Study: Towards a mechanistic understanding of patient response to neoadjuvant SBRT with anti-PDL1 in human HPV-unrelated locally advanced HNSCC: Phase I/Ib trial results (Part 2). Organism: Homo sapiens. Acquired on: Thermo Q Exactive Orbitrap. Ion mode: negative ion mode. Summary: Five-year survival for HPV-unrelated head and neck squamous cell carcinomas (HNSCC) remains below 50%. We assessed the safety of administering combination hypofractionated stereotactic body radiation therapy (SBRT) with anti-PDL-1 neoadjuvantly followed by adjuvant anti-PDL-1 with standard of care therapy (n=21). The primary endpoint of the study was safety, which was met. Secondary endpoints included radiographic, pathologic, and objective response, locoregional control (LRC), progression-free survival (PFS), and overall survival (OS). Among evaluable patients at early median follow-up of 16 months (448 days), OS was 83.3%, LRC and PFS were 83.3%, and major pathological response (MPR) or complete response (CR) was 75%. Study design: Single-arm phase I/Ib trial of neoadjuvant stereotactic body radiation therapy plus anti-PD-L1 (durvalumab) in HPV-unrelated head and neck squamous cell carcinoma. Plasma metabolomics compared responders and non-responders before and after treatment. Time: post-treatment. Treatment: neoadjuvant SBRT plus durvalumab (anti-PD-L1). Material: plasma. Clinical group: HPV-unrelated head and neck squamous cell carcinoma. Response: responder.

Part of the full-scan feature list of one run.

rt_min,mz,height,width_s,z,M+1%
0.75,120.055,5.0e4,6,-,-
0.75,564.915,4.9e4,4,-,-
0.75,336.909,4.8e4,2,-,-
0.75,562.957,4.6e4,4,-,-
0.75,294.924,4.6e4,5,-,-
0.75,758.911,4.4e4,3,-,-
0.75,706.898,4.3e4,4,-,-
0.75,662.893,4.3e4,3,-,-
0.75,542.891,4.3e4,4,-,-
0.75,418.912,4.2e4,4,-,-
0.75,474.904,4.2e4,3,-,-
0.75,692.882,3.9e4,2,-,-
0.75,384.935,3.7e4,3,-,-
0.75,466.937,3.5e4,3,-,-
0.75,221.121,3.2e4,3,-,-
0.75,840.914,3.2e4,3,-,-
0.75,646.918,3.2e4,3,-,-
0.75,444.952,3.0e4,5,-,-
0.75,580.889,2.9e4,4,-,-
0.75,528.875,2.9e4,2,-,-
0.75,610.879,2.3e4,3,-,-
0.75,460.928,2.3e4,4,-,-
0.75,241.091,2.3e4,6,-,-
0.75,632.903,2.2e4,2,-,-
0.75,348.896,1.9e4,3,-,-
0.76,332.922,7.5e4,3,-,-
0.76,430.899,3.5e4,4,-,-
0.76,498.886,2.6e4,3,-,-
0.76,280.908,2.3e4,3,-,-
0.77,264.934,1.4e5,4,-,-
0.77,238.931,5.3e4,5,-,-
0.77,428.976,3.3e4,3,-,-
0.77,306.919,2.5e4,3,-,-
0.77,562.936,2.1e4,2,-,-
0.77,249.964,2.0e4,2,-,-
0.77,322.931,1.8e4,3,-,-
0.78,181.008,1.3e5,5,-,-
0.78,316.984,1.1e5,3,-,-
0.78,248.997,1.1e5,3,-,-
0.78,113.021,1.1e5,5,-,-
0.78,332.958,8.1e4,3,-,-
0.78,331.000,7.7e4,4,-,-
0.78,263.012,6.5e4,3,-,-
0.78,346.974,5.8e4,3,-,-
0.78,400.945,5.1e4,3,-,-
0.78,264.971,4.8e4,3,-,-
0.78,414.961,4.0e4,3,-,-
0.78,384.972,3.9e4,3,-,-
0.78,398.930,3.5e4,3,-,-
0.78,398.987,3.4e4,3,-,-
0.78,278.986,3.4e4,3,-,-
0.78,348.932,3.3e4,3,-,-
0.78,466.917,3.2e4,3,-,-
0.78,430.936,3.0e4,3,-,-
0.78,534.905,2.8e4,3,-,-
0.78,370.956,2.8e4,3,-,-
0.78,416.920,2.7e4,3,-,-
0.78,396.972,2.5e4,2,-,-
0.78,450.943,2.5e4,2,-,-
0.78,482.891,2.4e4,2,-,-
0.78,548.920,2.4e4,2,-,-
0.78,564.893,2.4e4,2,-,-
0.78,468.932,2.4e4,2,-,-
0.78,480.934,2.2e4,2,-,-
0.78,482.948,2.1e4,2,-,-
0.78,496.964,2.0e4,2,-,-
0.78,496.907,1.9e4,2,-,-
0.78,550.878,1.9e4,2,-,-
0.78,464.959,1.9e4,2,-,-
0.78,308.914,1.5e4,4,-,-
0.78,284.916,1.3e4,5,-,-
0.78,189.016,1.2e4,2,-,-
0.78,328.984,1.2e4,2,-,-
0.78,166.993,1.8e5,5,-,-
0.78,220.965,1.3e5,4,-,-
0.78,234.981,1.2e5,4,-,-
0.78,302.969,1.0e5,3,-,-
0.78,288.953,7.7e4,4,-,-
0.78,318.942,7.6e4,3,-,-
0.78,250.955,6.4e4,4,-,-
0.78,236.939,5.7e4,4,-,-
0.78,304.927,5.3e4,4,-,-
0.78,386.930,4.6e4,3,-,-
0.78,368.940,4.6e4,3,-,-
0.78,142.995,4.4e4,5,-,-
0.78,382.956,4.2e4,3,-,-
0.78,246.981,4.1e4,5,-,-
0.78,354.925,4.1e4,3,-,-
0.78,452.902,3.3e4,3,-,-
0.78,330.943,3.3e4,3,-,-
0.78,334.917,3.1e4,3,-,-
0.78,314.969,3.0e4,4,-,-
0.78,196.983,2.7e4,5,-,-
0.78,468.875,2.6e4,3,-,-
0.78,520.890,2.6e4,2,-,-
0.78,402.904,2.6e4,2,-,-
0.78,436.928,2.6e4,2,-,-
0.78,254.926,2.6e4,5,-,-
0.78,536.863,2.4e4,2,-,-
0.78,412.946,2.4e4,2,-,-
0.78,356.941,2.4e4,1,-,-
0.78,438.886,2.4e4,3,-,-
0.78,210.936,2.1e4,3,-,-
0.78,292.940,1.9e4,3,-,-
0.78,278.923,1.9e4,2,-,-
0.78,372.914,1.8e4,3,-,-
0.78,120.926,1.7e4,4,-,-
0.78,522.847,1.5e4,2,-,-
0.78,128.995,1.5e4,4,-,-
0.79,384.914,4.0e4,3,-,-
0.79,262.955,2.5e4,5,-,-
0.79,400.888,2.3e4,3,-,-
0.80,332.901,2.9e4,3,-,-
0.80,187.097,2.5e4,4,-,-
0.80,320.901,1.7e4,3,-,-
0.81,232.965,1.4e5,4,-,-
0.81,248.939,1.1e5,3,-,-
0.81,258.942,1.1e5,3,-,-
0.81,286.937,1.1e5,3,-,-
0.81,302.911,1.0e5,3,-,-
0.81,274.916,1.0e5,3,-,-
0.81,128.979,7.6e4,4,-,-
0.81,208.920,7.3e4,3,-,-
0.81,316.927,6.5e4,4,-,-
0.81,300.953,6.3e4,4,-,-
0.81,290.890,4.4e4,3,-,-
0.81,342.904,4.1e4,3,-,-
0.81,318.885,4.1e4,3,-,-
0.81,370.898,4.0e4,4,-,-
0.81,326.930,3.8e4,3,-,-
0.81,272.958,3.8e4,4,-,-
0.81,288.932,3.6e4,4,-,-
0.81,324.914,3.5e4,3,-,-
0.81,276.908,3.0e4,3,-,-
0.81,358.878,2.9e4,3,-,-
0.81,248.913,2.9e4,3,-,-
0.81,292.882,2.8e4,3,-,-
0.81,356.919,2.8e4,3,-,-
0.81,264.914,2.5e4,4,-,-
0.81,408.875,2.4e4,2,-,-
0.81,340.945,2.4e4,3,-,-
0.81,410.891,2.1e4,2,-,-
0.81,386.873,2.0e4,3,-,-
0.81,392.901,1.9e4,3,-,-
0.81,338.930,1.7e4,2,-,-
0.81,380.881,1.7e4,2,-,-
0.81,270.900,1.7e4,5,-,-
0.81,426.865,1.6e4,2,-,-
0.81,440.880,1.6e4,2,-,-
0.81,424.849,1.6e4,2,-,-
0.81,308.856,1.4e4,2,-,-
0.81,306.898,1.4e4,3,-,-
0.81,394.917,1.4e4,2,-,-
0.81,290.924,1.4e4,2,-,-
0.81,364.906,1.4e4,2,-,-
0.81,304.906,1.4e4,4,-,-
0.81,332.875,1.3e4,2,-,-
0.81,330.859,1.3e4,2,-,-
0.81,372.894,1.3e4,2,-,-
0.81,146.982,1.2e4,7,-,-
0.81,280.861,1.1e4,3,-,-
0.81,294.879,1.1e4,3,-,-
0.81,400.865,1.0e4,4,-,-
0.81,272.901,8.7e4,4,-,-
0.81,92.927,8.0e4,5,-,-
0.81,250.898,6.9e4,3,-,-
0.81,114.979,6.9e4,5,-,-
0.81,168.951,6.3e4,5,-,-
0.81,256.927,5.5e4,4,-,-
0.81,224.895,5.4e4,4,-,-
0.81,220.944,5.4e4,6,-,-
0.81,340.888,5.0e4,3,-,-
0.81,222.902,4.4e4,4,-,-
0.81,162.967,4.4e4,33,-,-
0.81,182.967,4.0e4,6,-,-
0.81,144.953,3.9e4,5,-,-
0.81,312.893,3.8e4,4,-,-
0.81,230.947,3.1e4,3,-,-
0.81,296.919,3.0e4,3,-,-
0.81,356.862,2.8e4,3,-,-
0.81,278.846,2.8e4,6,-,-
0.81,142.948,2.6e4,5,-,-
0.81,264.887,2.6e4,3,-,-
0.81,186.938,2.3e4,4,-,-
0.81,220.918,2.3e4,4,-,-
0.81,328.867,2.2e4,2,-,-
0.81,210.918,2.1e4,3,-,-
0.81,354.904,1.9e4,3,-,-
0.81,238.910,1.9e4,5,-,-
0.81,176.983,1.8e4,14,-,-
0.81,158.969,1.6e4,6,-,-
0.81,226.892,1.6e4,4,-,-
0.81,129.016,1.6e4,10,-,-
0.81,396.854,1.3e4,2,-,-
0.81,236.922,1.3e4,3,-,-
0.81,240.869,1.3e4,4,-,-
0.81,373.002,1.2e4,4,-,-
0.81,266.885,1.2e4,3,-,-
0.81,123.979,1.2e4,4,-,-
0.81,280.843,1.1e4,5,-,-
